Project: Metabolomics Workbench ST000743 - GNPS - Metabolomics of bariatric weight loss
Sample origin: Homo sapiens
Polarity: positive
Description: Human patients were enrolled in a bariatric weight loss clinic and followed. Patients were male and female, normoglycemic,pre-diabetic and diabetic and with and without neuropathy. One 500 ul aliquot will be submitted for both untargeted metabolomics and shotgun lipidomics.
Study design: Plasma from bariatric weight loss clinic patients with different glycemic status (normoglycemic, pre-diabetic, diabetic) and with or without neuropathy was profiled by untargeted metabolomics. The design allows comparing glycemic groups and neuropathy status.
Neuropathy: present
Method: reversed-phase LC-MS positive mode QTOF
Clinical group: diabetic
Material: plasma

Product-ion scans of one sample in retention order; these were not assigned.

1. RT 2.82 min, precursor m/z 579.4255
301.1408 100
561.4903 21
570.9132 5
579.4304 24

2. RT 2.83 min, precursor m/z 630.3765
100.1120 7
119.0840 6
133.0645 2
263.1311 2
307.1243 5
355.0823 2
397.1915 2
397.2132 2
411.1817 6
516.9948 4
531.2727 39
589.4099 5
613.4453 6
630.3810 100

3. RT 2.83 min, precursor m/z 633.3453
59.0629 31
102.1270 3
103.0895 3
353.2077 5
355.2184 5
498.1324 1
616.1656 1
631.3137 1
633.3440 100

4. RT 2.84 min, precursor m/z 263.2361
67.0564 7
82.9959 5
91.0609 12
97.0647 8
104.9967 6
132.1339 21
135.0780 7
143.0270 29
143.0492 18
147.1137 5
149.1286 5
203.1042 44
203.1213 9
222.0071 9
245.2193 6
245.2342 21
246.1588 10
263.2378 100

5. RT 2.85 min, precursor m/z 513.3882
59.0636 2
89.0598 4
133.0840 5
177.1105 5
221.1368 4
240.2356 3
265.1545 3
357.3384 5
384.2336 2
453.1887 3
468.2769 2
468.2970 10
478.3979 5
496.3670 3
503.2918 5
504.8726 37
511.7706 4
513.3860 100

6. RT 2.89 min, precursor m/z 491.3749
59.0611 2
71.0874 2
89.0583 5
133.0840 6
177.1099 6
362.2192 5
370.7339 2
370.7464 1
403.3458 1
456.3433 2
473.3619 2
473.4028 2
474.3158 2
474.3523 5
482.8616 34
482.8967 2
483.3690 3
491.3703 100

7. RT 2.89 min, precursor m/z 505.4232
59.0670 1
119.0873 6
120.0871 2
235.2478 1
282.0427 4
445.4039 6
469.3979 13
487.4176 19
488.2383 2
488.2754 5
488.3194 2
505.4212 100

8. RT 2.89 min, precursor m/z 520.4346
147.1147 4
184.0699 4
223.1660 12
231.2139 5
239.1593 16
240.1650 9
251.2020 12
279.2303 16
304.2360 6
304.2530 3
355.2758 6
391.2950 5
419.3170 4
467.3943 12
485.3958 30
502.4042 5
503.3123 10
503.4119 100

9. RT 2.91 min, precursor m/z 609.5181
59.0605 7
71.0617 7
88.1140 2
184.0717 4
279.2243 2
279.2397 3
280.2287 5
295.2230 4
331.1990 1
546.4523 12
555.4445 7
573.4746 9
574.4750 13
574.5009 4
592.4639 16
592.4836 7
609.5193 100

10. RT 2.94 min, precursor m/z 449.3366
59.0627 29
403.3593 2
413.3467 6
413.3916 2
431.3578 4
431.3756 4
431.4084 4
449.3413 100

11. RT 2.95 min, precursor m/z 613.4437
151.0732 6
279.2313 25
280.2349 22
281.2509 9
297.2416 12
298.2484 9
315.2574 13
316.2549 10
335.1229 15
392.3713 6
406.3735 20
418.3735 15
436.3528 5
524.4501 8
560.4680 35
560.5037 7
578.4828 98
596.4943 100

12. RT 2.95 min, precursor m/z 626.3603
88.1122 13
135.0812 1
167.0720 2
219.1759 1
293.2064 1
311.2215 1
346.2620 1
433.3653 9
433.3850 4
555.4131 3
566.3294 3
591.4050 3
591.4551 5
591.5104 2
609.4271 4
609.4702 1
609.4875 1
626.3599 100

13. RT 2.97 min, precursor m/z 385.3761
59.0619 8
324.3255 100
368.3710 5
368.3873 5
385.3761 63

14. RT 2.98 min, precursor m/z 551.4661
59.0632 6
119.0799 2
119.0899 1
265.2154 8
279.2327 5
375.3194 2
379.2644 2
433.3772 1
497.4279 1
497.4503 3
497.4727 5
515.4473 16
533.3580 1
533.4465 34
533.4681 38
533.4989 3
534.2882 18
551.4661 100

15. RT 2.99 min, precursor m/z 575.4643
149.0246 9
150.0276 3
205.0884 5
206.0895 4
279.1603 12
280.1595 15
403.3585 3
421.3402 2
433.1619 6
433.3182 2
441.3886 3
461.3604 4
463.3434 2
521.4323 4
539.4422 7
539.4780 2
557.4601 40
575.4675 100

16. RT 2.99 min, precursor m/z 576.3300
119.0857 18
133.0631 6
263.1302 5
280.1635 5
281.1654 7
307.1144 7
397.2029 11
404.3595 6
411.1814 7
434.3459 5
476.3878 5
531.2752 85
540.4454 6
540.4643 7
541.4542 9
558.4592 54
559.4774 5
576.3368 100

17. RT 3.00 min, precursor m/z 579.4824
59.0624 3
301.1414 100
561.4902 17
579.4889 80

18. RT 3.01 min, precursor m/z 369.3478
59.0619 5
88.1125 5
97.1035 2
109.0983 4
135.1189 5
147.1143 5
149.1250 3
161.1580 3
163.1503 2
175.1481 2
189.1687 6
203.1825 4
219.2198 4
229.1974 4
233.2215 6
324.3205 3
327.0740 3
369.3530 100

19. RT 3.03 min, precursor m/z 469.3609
59.0633 27
95.0835 17
133.0797 8
133.0881 6
151.1467 6
398.3555 5
405.3624 20
406.3656 10
406.3853 32
409.2492 5
415.3406 10
416.3565 100
416.3747 24
416.4027 20
434.3571 64
434.3776 52
452.3736 83
460.8491 95

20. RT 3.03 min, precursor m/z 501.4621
59.0624 21
369.3443 27
369.3717 7
381.2618 4
484.4443 2
501.4640 100

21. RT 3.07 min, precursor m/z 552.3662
119.0857 37
141.0459 4
184.0740 38
373.3088 6
380.2773 15
401.2756 7
415.2486 8
476.2227 19
481.4171 3
494.2452 15
516.3782 5
516.4479 9
534.4088 13
534.4644 26
535.3143 4
535.3431 100
535.3881 4
535.4305 7

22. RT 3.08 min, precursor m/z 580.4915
301.1407 100
302.1425 92
378.3802 4
524.3797 10
527.4747 10
544.4733 6
544.5009 3
545.4577 6
545.4863 5
545.5104 5
562.4973 32
563.4811 5

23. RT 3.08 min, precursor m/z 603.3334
59.0627 6
305.2719 4
323.2759 100
467.2099 5
483.2056 10
542.9011 4
543.2004 4
543.2119 7
543.3599 9
545.2913 4
568.3994 6
585.4601 6
585.4892 5
585.5179 8

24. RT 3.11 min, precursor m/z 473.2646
59.0628 16
219.1640 2
220.1774 7
301.1516 4
323.2164 2
384.2559 1
413.2595 6
413.2873 3
429.1864 3
455.3719 4
473.2648 100

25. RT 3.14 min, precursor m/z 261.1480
81.0725 24
98.9748 100
99.9781 30
100.0365 21
141.0103 32
158.9964 34
159.9964 27
201.0557 15
202.1037 46
222.8017 16
222.9113 32
227.1935 49
244.1567 8

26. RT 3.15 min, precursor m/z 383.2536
301.1404 12
323.2255 99
341.2351 4
383.2555 100

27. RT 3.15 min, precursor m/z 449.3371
59.0625 31
104.9924 4
243.0191 2
307.2506 4
315.2296 2
367.2829 47
389.2386 2
389.2631 16
431.3416 1
449.3435 100

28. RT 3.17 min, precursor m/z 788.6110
184.0730 10
309.2092 22
310.2159 15
313.3037 6
383.2433 5
401.2528 4
443.2681 89
444.2693 100
636.4980 15
654.5070 12
667.5095 5
668.5219 27
727.5494 4
728.5432 86
770.5083 5
771.5475 4
771.5795 10
771.6082 4

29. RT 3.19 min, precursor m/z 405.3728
323.2260 100
341.2341 4
345.2072 7
364.2524 11
387.3723 4
405.3701 79

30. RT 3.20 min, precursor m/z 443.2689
309.2089 52
323.2258 100
341.2396 4
383.2474 27
443.2651 66

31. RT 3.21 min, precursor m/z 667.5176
301.1401 1
309.2107 14
323.2236 11
341.2408 1
383.2471 3
607.4078 1
607.4965 11
625.5078 1
649.5103 1
667.5206 100

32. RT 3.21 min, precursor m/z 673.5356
329.2415 100
367.2820 19
389.2592 6
613.5012 6
673.5349 78

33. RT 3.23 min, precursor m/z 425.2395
323.2235 28
324.2284 100
343.2023 3
365.2639 6
367.2790 5
384.2498 15
384.2961 3

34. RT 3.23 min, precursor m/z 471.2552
59.0622 1
113.0579 1
187.0067 1
207.1786 1
329.2372 1
329.2615 1
369.2612 1
370.1672 2
408.4088 1
411.3062 1
413.2708 4
413.2928 1
418.3708 2
418.3930 1
436.3853 11
454.3476 1
454.3969 6
471.2573 100

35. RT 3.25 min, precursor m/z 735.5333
345.2263 29
391.3275 30
429.2369 100
429.2527 65
433.2456 19
450.2817 19
616.2153 22
617.1712 45
617.2062 26
637.4575 17
675.2018 29
675.2752 24
675.3687 29
675.3889 47
675.5128 55
675.5350 88
677.4574 18
718.3679 18

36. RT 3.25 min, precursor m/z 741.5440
397.2675 8
397.2908 38
413.2749 32
414.2742 24
457.1845 17
457.2680 12
463.3107 7
621.5084 9
659.3605 12
679.4418 27
681.3961 9
681.4319 39
681.5210 100
682.5089 30
705.4750 9
724.4257 34
724.5245 9
739.1155 13

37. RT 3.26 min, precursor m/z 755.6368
59.0629 17
118.1192 9
329.2482 14
365.1274 5
411.2504 51
471.2662 7
477.3425 5
477.4026 13
527.3453 4
657.4736 39
669.4725 6
695.5062 92
695.5350 21
695.5935 20
711.5126 26
738.4020 9
753.0656 14
755.6262 100

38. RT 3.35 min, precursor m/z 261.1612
98.9764 100
140.0020 23
141.0056 21
152.1156 12
159.0248 12
159.0382 8
160.0079 29
160.0440 25
160.1204 17
244.1332 10

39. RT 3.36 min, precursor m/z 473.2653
59.0623 27
88.1105 2
144.9355 3
195.0628 3
413.2635 61
414.2686 16
438.3707 4
438.4077 5
456.3999 5
456.4315 4
473.2683 100

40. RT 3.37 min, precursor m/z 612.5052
133.0857 1
177.1086 1
279.2321 7
297.2417 5
315.2576 3
371.2284 2
391.3599 1
405.3705 2
419.3881 5
435.3478 2
487.0648 1
549.4891 2
559.4677 4
559.4839 1
577.4839 11
595.4292 1
595.4857 30
612.5015 100

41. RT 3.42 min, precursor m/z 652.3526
88.1121 14
635.5051 1
652.3570 100

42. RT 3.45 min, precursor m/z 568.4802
133.0851 4
177.1106 2
221.1413 2
279.2248 2
279.2381 3
313.3072 2
327.1954 3
371.3234 2
433.3653 2
479.4338 2
487.4399 4
497.4379 10
505.4759 2
515.4446 18
533.4553 48
550.4493 3
551.4603 46
568.4774 100

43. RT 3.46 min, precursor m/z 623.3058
59.0628 6
233.0815 1
233.1042 1
541.2889 1
563.2137 2
587.4932 2
623.2996 100

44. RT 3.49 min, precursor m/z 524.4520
89.0621 2
104.1071 2
133.0880 5
177.1130 3
184.0732 9
283.1728 3
313.3130 2
355.2292 2
453.4171 2
471.4156 7
489.4327 11
506.3666 7
506.4525 2
507.4281 51
524.4550 100

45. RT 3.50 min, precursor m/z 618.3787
59.0619 1
88.1121 13
133.0889 1
166.0944 1
337.2362 2
339.2496 1
413.2928 1
455.3406 4
456.2138 1
506.1814 1
506.1897 1
531.2755 1
559.1890 1
562.2972 1
583.3859 1
601.4941 2
601.5505 1
618.3821 100

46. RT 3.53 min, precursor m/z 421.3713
59.0640 20
143.1205 28
198.9576 15
231.0085 12
257.0053 18
314.0025 42
326.0600 9
338.9733 9
344.0475 10
361.1566 21
361.3082 20
361.3820 10
385.3486 13
386.2634 10
386.3433 16
403.3528 100
403.3774 13
404.3477 23

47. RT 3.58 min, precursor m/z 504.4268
59.0626 4
149.0238 5
165.0878 5
391.2887 8
428.3660 100
446.3759 49
469.3573 13
504.4261 71

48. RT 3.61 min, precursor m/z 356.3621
59.0626 56
88.1155 11
109.0996 5
161.0981 5
164.9536 6
165.1586 6
193.1957 5
249.1843 8
321.3062 6
339.1982 9
339.2840 4
339.3278 100

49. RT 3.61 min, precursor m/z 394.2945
57.0707 1
71.0860 1
72.0934 1
88.1132 2
114.1404 5
116.1431 1
149.0222 18
150.0263 19
151.0282 27
152.0220 2
152.0339 8
168.0369 3
170.0399 2
195.1251 5
280.1544 4
359.3260 1
377.2964 1
394.2992 100

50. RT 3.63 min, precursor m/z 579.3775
300.1970 3
301.1409 100
561.4864 19

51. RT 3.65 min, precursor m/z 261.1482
83.0002 18
98.9731 84
99.0199 19
99.9802 100
140.0026 49
141.0054 45
158.9896 19
159.0038 19
159.0305 62
160.0008 65
208.1693 7

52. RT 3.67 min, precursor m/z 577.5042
123.1162 6
171.1006 6
279.2342 23
280.2332 22
391.3513 18
403.3423 12
405.3673 6
413.2725 18
419.3983 9
433.3124 10
513.4628 7
523.4495 14
541.4446 10
541.4710 17
542.4596 14
542.4808 10
559.4730 100
560.4687 97

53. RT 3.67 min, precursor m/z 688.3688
149.0211 23
150.0276 9
167.0358 9
206.0822 10
219.0719 12
280.1737 7
281.1645 7
285.1667 13
391.2790 23
392.2911 32
392.3253 11
393.2925 43
431.2344 45
551.2928 53
671.3214 16
671.3503 53
671.5075 9
688.3732 100

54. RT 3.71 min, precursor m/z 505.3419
59.0635 10
89.0596 13
115.0844 4
124.0778 3
133.0855 18
177.1132 11
221.1363 5
239.1452 4
265.1613 4
341.3387 3
362.2259 11
370.7306 7
385.3615 4
447.3894 4
470.3633 5
488.3624 11
496.8745 100
505.3436 48

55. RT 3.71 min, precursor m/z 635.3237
59.0622 2
163.1098 2
215.1455 1
219.1745 5
223.0525 2
241.1873 1
271.2065 2
279.1146 2
297.1363 1
305.0301 1
335.1775 2
361.0928 3
417.1555 1
467.1478 7
523.1995 13
579.2637 20
579.3113 1
635.3275 100

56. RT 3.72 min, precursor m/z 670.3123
541.1641 8
597.2145 14
653.2853 100
653.3715 14
670.3188 24

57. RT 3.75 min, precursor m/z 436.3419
88.1134 3
113.1314 1
149.0228 32
167.0341 8
217.0570 3
261.0421 2
261.0503 2
261.1453 1
279.1538 3
337.2343 2
377.1270 10
391.2849 32
418.3627 3
418.3820 4
419.2814 1
419.3101 5
419.3734 3
436.3443 100

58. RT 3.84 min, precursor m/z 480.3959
88.1126 55
89.1159 21
90.1199 2
167.9939 11
445.3265 2
445.3732 2
462.2439 6
463.3750 2
463.3982 4
480.3952 100

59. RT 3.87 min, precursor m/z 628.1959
207.0319 5
223.0628 22
241.0746 3
266.9983 16
281.0521 17
297.0821 7
341.0189 16
355.0698 78
371.1003 100
429.0889 15
445.1219 25
593.1586 9
611.1708 4
628.1929 79

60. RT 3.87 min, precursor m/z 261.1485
54.9950 8
66.0453 5
98.9745 100
99.9751 3
140.0011 12
141.0086 16
143.0523 8
158.9983 4
159.0379 13
160.0025 36
200.0522 24
201.0556 24

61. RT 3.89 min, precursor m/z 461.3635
71.0623 14
89.0600 7
127.1450 1
133.0850 6
153.0563 2
177.1129 3
219.1269 1
221.1435 3
318.2006 9
341.3503 5
385.3667 2
416.9990 1
419.3458 7
444.3425 12
452.8528 43
459.2600 1
459.2734 5
461.3610 100

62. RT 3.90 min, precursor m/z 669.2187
59.0627 14
219.1624 1
219.1766 1
279.0936 3
279.1053 1
413.2792 1
596.3554 2
606.8385 2
609.2347 2
609.3331 2
609.3706 4
633.4192 2
669.2196 100

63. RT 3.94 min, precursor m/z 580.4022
119.0853 22
301.1410 85
302.1447 100
429.2983 3
443.2740 6
526.4661 3
544.4836 5
545.4979 10
562.4946 36
563.3718 77
563.5037 4

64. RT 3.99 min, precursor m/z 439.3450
149.1328 26
281.2471 49
315.2993 62
317.3225 23
333.3121 92
351.3208 100
351.3349 21
361.3100 29
389.3460 27
395.3442 20
398.3009 57
404.3627 29
421.3367 39
421.3963 26
422.3148 26
422.3534 36
422.3759 28
430.8321 51

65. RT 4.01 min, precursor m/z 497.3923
59.0636 26
88.1111 2
184.0707 4
184.0826 1
185.0773 2
323.1222 2
377.0587 2
377.1179 11
413.2567 2
415.2732 10
444.4026 3
448.3792 3
462.3973 4
462.4145 3
479.1887 2
479.2706 5
480.3821 5
497.3942 100

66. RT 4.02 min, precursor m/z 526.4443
88.1143 33
133.0680 1
184.0778 5
375.3312 2
413.2811 2
438.4304 2
459.4026 3
473.4100 2
473.4481 7
491.1967 1
491.3891 2
491.4298 3
491.4438 2
509.4102 3
509.4373 3
509.4564 7
526.4429 100

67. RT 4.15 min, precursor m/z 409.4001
71.0871 5
113.1347 4
149.0229 100
150.0264 49
167.0341 18
168.0363 8
262.1523 4
279.1617 5
280.1616 12
391.3554 4
392.2896 100

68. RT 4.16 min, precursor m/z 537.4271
59.0625 13
282.0523 1
325.9761 1
337.2048 3
372.9653 1
375.2803 1
400.0574 1
411.1516 1
416.3589 1
461.3615 1
477.3275 13
501.4216 1
501.4658 3
519.3873 1
519.4696 1
520.1614 1
535.7079 2
537.4242 100

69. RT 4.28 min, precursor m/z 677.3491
59.0627 8
579.5443 3
616.1761 4
617.1833 33
617.4460 12
619.3887 4
677.3511 100

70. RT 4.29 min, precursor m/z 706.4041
88.1124 11
184.0716 6
316.1967 1
413.2581 2
427.2827 4
428.2888 4
591.5737 1
643.4324 4
644.1375 3
646.1450 3
646.4572 3
648.5161 13
671.4257 2
671.4904 1
689.3641 1
689.4506 3
689.5006 4
706.4020 100

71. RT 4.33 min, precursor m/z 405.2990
57.0714 5
57.0787 1
59.0628 2
71.0868 10
85.1031 3
113.1296 6
127.1489 5
149.0232 31
261.1521 8
275.1626 3
275.1820 2
293.1850 2
301.1362 2
346.0311 2
387.2852 4
387.3352 2
388.1648 1
405.3015 100

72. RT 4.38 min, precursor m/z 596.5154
133.0865 3
263.2366 3
281.2474 2
403.3582 3
497.4661 3
515.4832 15
525.4685 10
543.4788 53
561.4891 65
579.4957 82
596.5123 100

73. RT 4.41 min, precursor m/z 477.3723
59.0624 18
86.0724 2
149.0258 2
165.0224 1
229.0024 1
255.1127 1
279.1603 1
389.3391 1
391.2816 4
415.0466 1
417.1555 2
436.3144 2
459.3380 3
459.4071 2
459.4378 1
460.2878 2
460.3549 1
477.3726 100

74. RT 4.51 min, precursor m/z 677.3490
59.0625 4
184.0746 13
185.0746 4
186.0799 5
338.3472 4
339.3423 8
558.1724 6
579.5312 8
615.2194 3
616.1661 5
616.1976 4
617.1791 97
617.4402 14
618.1782 4
677.3457 100
